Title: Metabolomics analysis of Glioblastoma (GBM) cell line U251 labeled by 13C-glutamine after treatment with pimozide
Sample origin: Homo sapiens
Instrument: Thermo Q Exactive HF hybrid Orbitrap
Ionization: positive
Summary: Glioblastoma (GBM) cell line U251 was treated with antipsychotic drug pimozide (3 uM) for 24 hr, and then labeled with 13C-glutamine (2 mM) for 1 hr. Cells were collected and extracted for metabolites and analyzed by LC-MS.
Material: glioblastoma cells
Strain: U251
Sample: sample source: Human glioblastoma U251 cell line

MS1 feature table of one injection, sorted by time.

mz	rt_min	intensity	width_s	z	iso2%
139.075	13.71	3.2e5	19	-	-
263.085	13.78	1.5e5	10	1	-
204.123	13.79	2.5e5	4	-	-
416.248	13.81	1.6e5	3	1	-
495.390	13.85	7.6e5	3	1	6
209.117	13.85	2.4e5	7	-	-
229.154	13.85	1.3e5	13	-	-
172.133	13.86	6.7e5	12	-	-
283.151	13.88	1.9e5	5	1	-
80.948	13.88	2.5e5	68	-	-
241.143	13.90	1.9e5	5	-	-
312.165	13.90	1.3e5	3	-	-
493.374	13.95	2.5e5	2	1	-
277.100	13.95	1.9e5	3	1	14
307.753	13.97	2.8e5	4	2	-
288.180	13.99	2.9e5	4	1	-
356.227	13.99	1.5e5	3	-	-
564.357	14.01	4.4e5	3	1	5
313.161	14.01	2.2e5	4	1	-
283.115	14.02	2.5e5	6	-	-
273.206	14.02	3.1e5	5	-	-
278.159	14.02	2.5e5	6	-	-
283.151	14.02	1.8e5	5	1	-
292.175	14.02	1.7e5	8	-	-
495.390	14.04	2.7e5	4	1	-
155.085	14.05	2.4e5	7	1	-
341.156	14.05	1.7e5	8	-	-
125.096	14.07	2.0e5	23	-	-
111.080	14.08	7.9e5	24	1	-
188.128	14.08	6.3e5	27	1	-
171.101	14.08	6.1e5	24	-	-
153.091	14.10	4.5e5	26	-	-
237.148	14.10	3.7e5	5	1	-
851.898	14.11	1.5e5	3	2	-
271.115	14.11	5.9e5	6	-	-
80.948	14.11	2.7e5	20	-	-
69.045	14.12	3.1e5	29	-	-
184.105	14.12	2.1e5	11	-	-
280.175	14.12	1.4e5	6	1	-
453.343	14.14	7.2e5	3	1	-
230.138	14.14	2.4e5	13	-	-
260.185	14.14	1.9e5	4	1	-
208.133	14.14	1.7e5	5	-	-
69.045	14.15	3.1e5	2	-	-
200.128	14.16	5.9e5	11	-	-
121.101	14.17	4.7e5	11	-	-
95.085	14.17	4.3e5	12	-	-
272.148	14.17	1.4e5	9	-	-
74.096	14.18	3.0e5	32	-	-
244.154	14.19	2.0e5	8	1	-
69.045	14.19	3.1e5	9	-	-
237.110	14.20	1.9e5	6	-	-
232.154	14.22	3.5e5	5	-	-
295.151	14.23	3.8e5	4	-	-
69.070	14.26	2.2e5	4	-	-
213.146	14.26	4.9e5	4	1	-
163.111	14.27	1.8e5	5	-	-
80.948	14.29	2.7e5	1	-	-
608.385	14.30	2.4e5	3	1	7
288.180	14.30	2.3e5	5	1	-
255.121	14.31	1.5e5	10	1	-
80.948	14.36	2.7e5	6	-	-
235.094	14.43	1.4e5	4	-	-
107.049	14.44	1.7e5	3	-	-
223.132	14.44	1.7e5	5	-	-
238.107	14.45	3.5e5	3	-	-
282.071	14.45	1.4e5	3	1	-
249.169	14.46	2.4e5	10	1	-
109.101	14.51	3.9e5	5	1	-
170.096	14.54	1.5e5	10	-	-
161.071	14.55	6.2e5	4	1	-
652.410	14.56	1.5e5	3	-	-
179.063	14.57	5.1e5	9	1	-
335.221	14.57	1.6e5	3	2	-
167.106	14.57	5.0e5	8	-	-
288.180	14.57	2.7e5	10	-	-
202.143	14.58	4.7e5	8	-	-
80.948	14.58	3.0e5	29	-	-
223.132	14.58	1.4e5	5	-	-
185.117	14.58	2.4e5	8	-	-
295.151	14.58	1.8e5	13	-	-
255.121	14.59	1.5e5	9	-	-
142.122	14.60	1.8e5	17	-	-
207.159	14.60	1.5e5	11	-	-
272.149	14.62	5.0e5	7	1	-
260.149	14.62	2.4e5	9	-	-
234.133	14.62	1.1e6	4	1	-
285.130	14.63	2.7e5	5	1	-
258.169	14.63	1.5e5	7	1	-
248.149	14.63	1.4e5	5	-	-
268.211	14.63	2.3e5	7	-	-
239.088	14.63	1.0e6	4	1	-
173.080	14.63	3.6e5	4	-	-
225.110	14.63	2.2e5	8	-	-
150.091	14.63	1.3e5	9	-	-
253.190	14.64	1.3e5	5	-	-
273.167	14.64	5.3e5	8	-	-
252.188	14.65	1.0e6	8	-	-
271.152	14.65	1.4e5	16	-	-
287.146	14.66	1.3e5	12	-	-
